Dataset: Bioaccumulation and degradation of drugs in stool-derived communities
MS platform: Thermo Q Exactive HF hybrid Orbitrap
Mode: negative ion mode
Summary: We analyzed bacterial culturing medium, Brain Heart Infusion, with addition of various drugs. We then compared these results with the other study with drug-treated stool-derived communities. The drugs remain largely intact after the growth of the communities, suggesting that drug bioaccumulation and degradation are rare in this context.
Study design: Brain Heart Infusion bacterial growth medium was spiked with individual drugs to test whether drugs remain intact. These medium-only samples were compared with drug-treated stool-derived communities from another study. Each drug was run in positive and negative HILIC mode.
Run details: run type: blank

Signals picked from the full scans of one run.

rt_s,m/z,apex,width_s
167,379.0045,5.4e4,2
168,227.0128,2.6e5,2
168,269.0350,2.5e5,2
168,268.0274,2.3e5,2
168,236.0912,2.2e5,1
168,383.0280,2.0e5,2
168,104.0345,2.0e5,14
168,75.0301,2.0e5,2
168,196.9498,1.6e5,2
168,373.0727,1.5e5,2
168,317.0410,1.4e5,2
168,167.0093,1.3e5,2
168,252.9848,1.2e5,3
168,274.9666,1.2e5,3
168,103.9757,1.1e5,15
168,101.9800,1.0e5,13
168,315.9697,9.2e4,2
168,253.0715,7.9e4,2
168,185.9469,7.8e4,3
168,285.9645,7.6e4,2
168,295.0006,7.2e4,2
168,254.9847,6.5e4,3
168,203.0417,5.9e4,2
168,219.0313,5.5e4,2
168,204.9835,3.8e4,2
168,160.0609,2.6e4,8
168,184.0069,2.5e4,16
168,171.0658,2.5e4,4
168,297.9246,2.2e4,9
168,162.9888,1.5e5,2
168,233.9299,1.5e5,3
168,185.0063,1.0e5,3
168,223.1013,1.0e5,2
168,73.0144,8.4e4,2
168,186.9335,7.8e4,3
168,205.0303,6.3e4,3
168,174.0347,6.1e4,3
168,276.0895,5.9e4,2
168,385.0292,5.4e4,4
168,208.9789,5.3e4,2
168,131.0455,4.9e4,3
168,319.0373,4.4e4,3
168,142.9435,3.6e4,2
168,257.0056,3.5e4,22
168,331.0227,3.4e4,3
168,235.0035,3.3e4,3
168,283.0217,3.1e4,5
168,249.9422,3.0e4,3
168,102.0552,2.8e4,3
168,161.9348,2.6e4,7
168,135.0293,2.5e4,4
168,126.0189,2.4e4,23
169,147.0292,1.7e5,3
169,188.9413,1.3e5,3
169,133.0135,1.2e5,3
169,248.9220,1.0e5,4
169,379.0335,1.0e5,2
169,313.0458,9.6e4,2
169,369.0778,8.4e4,2
169,310.0383,8.4e4,2
169,111.0080,7.6e4,3
169,390.8707,7.4e4,4
169,152.9998,7.0e4,3
169,278.1020,6.2e4,1
169,202.9972,5.5e4,2
169,143.9513,3.6e4,3
169,226.9949,3.3e4,5
169,141.0299,2.9e4,11
169,176.0559,2.9e4,5
169,231.0232,2.5e4,2
169,124.9542,2.1e4,7
169,186.9891,2.4e5,2
169,289.9930,2.4e5,2
169,353.0563,2.1e5,2
169,285.0399,1.8e5,2
169,375.0383,1.8e5,2
169,204.9998,1.7e5,2
169,207.0231,1.7e5,2
169,263.0577,1.6e5,2
169,365.0827,1.5e5,2
169,238.9605,1.4e5,2
169,170.9906,1.1e5,3
169,291.0061,9.6e4,3
169,256.0244,8.9e4,2
169,247.0416,8.4e4,2
169,261.0422,7.0e4,1
169,150.0613,6.0e4,2
169,300.9611,5.6e4,2
169,151.0766,5.5e4,2
169,377.0388,5.3e4,1
169,175.9807,4.9e4,8
169,265.9798,4.7e4,2
169,61.9783,3.8e4,19
169,381.0337,3.5e4,3
169,289.0119,2.9e4,24
169,267.9641,2.9e4,2
169,119.0243,2.7e4,19
169,317.0069,2.6e4,6
170,288.9827,2.1e5,2
170,216.8536,1.9e5,22
170,316.9770,1.7e5,2
170,307.0217,1.3e5,2
170,255.0081,6.2e4,2
170,229.0050,5.9e4,3
170,209.0201,5.3e4,3
170,217.8538,5.2e4,6
170,130.0586,3.5e4,25
170,355.0202,2.9e4,3
170,213.8795,2.5e5,7
170,384.9645,7.3e4,2
170,191.9317,3.7e4,7
170,214.0331,3.5e4,3
170,255.0263,3.3e4,25
170,234.8723,2.5e4,3
170,215.8766,9.4e4,6
170,386.8416,5.1e4,6
170,349.8675,4.0e4,5
171,394.8909,1.3e5,4
171,180.8991,1.1e5,6
171,214.8795,5.5e4,5
171,136.9091,5.0e4,4
171,168.8357,4.5e4,2
171,160.8415,4.2e4,4
171,262.9118,4.2e4,5
171,119.9235,3.2e4,5
171,218.8529,3.1e4,6
171,153.8679,2.7e4,7
171,89.9248,2.2e4,4
171,190.8803,2.1e4,6
171,184.9155,1.2e5,6
171,328.9040,8.8e4,6
171,90.9876,8.2e4,4
171,116.9056,6.9e4,4
171,408.8235,4.9e4,6
171,78.9581,4.4e4,10
171,291.8962,3.1e4,5
171,209.9187,2.8e4,4
171,238.9316,2.5e4,4
172,326.9035,2.1e5,5
172,162.8386,4.2e4,5
172,170.8326,4.1e4,4
172,182.8961,3.8e4,4
172,384.9354,3.8e4,4
172,170.8704,3.4e4,4
172,91.0063,3.1e4,9
172,229.9009,2.6e4,4
172,237.8712,2.1e4,5
172,222.9997,2.1e4,2
172,102.9560,1.5e5,6
172,240.9108,1.2e5,5
172,170.9437,8.1e4,4
172,116.9519,6.5e4,5
172,387.1146,5.1e4,2
172,335.8912,4.7e4,5
172,275.9062,4.3e4,5
172,462.8784,3.2e4,4
172,280.9891,3.2e4,6
172,194.9882,2.9e4,13
172,198.9662,2.9e4,4
172,265.9508,2.8e4,2
172,235.9085,2.7e4,5
172,239.9030,2.7e4,8
172,86.9854,2.5e4,5
172,280.8984,2.5e4,4
172,156.9749,2.3e4,5
172,132.8995,2.1e4,4
172,188.9327,8.9e4,6
172,316.8746,3.5e4,4
172,174.8867,3.4e4,4
172,285.9086,3.3e4,6
172,388.8416,2.6e4,4
172,172.9407,2.6e4,5
172,384.8620,2.4e4,4
172,243.1714,2.3e4,13
172,340.8361,2.3e4,4
172,138.9061,2.1e4,2
173,316.9479,1.2e5,4
173,207.9183,8.8e4,6
173,104.9530,4.9e4,6
173,396.8916,4.7e4,5
173,87.9244,2.8e4,8
173,320.8898,2.7e4,4
173,188.9123,2.5e4,4
173,264.9344,2.4e4,5
173,324.9078,2.3e4,5
173,325.8623,2.2e4,4
173,260.9164,1.0e5,7
173,330.8992,3.7e4,5
173,338.8595,3.0e4,7
173,187.8606,2.9e4,5
173,148.9384,2.5e4,3
173,136.8622,2.4e4,5
174,226.9783,8.4e4,18
174,310.8874,5.2e4,4
174,207.9308,3.3e4,7
174,112.0396,2.3e4,5
174,197.8895,2.2e4,4
174,200.0173,3.6e4,3
174,221.9994,3.5e4,3
174,222.9155,3.4e4,5
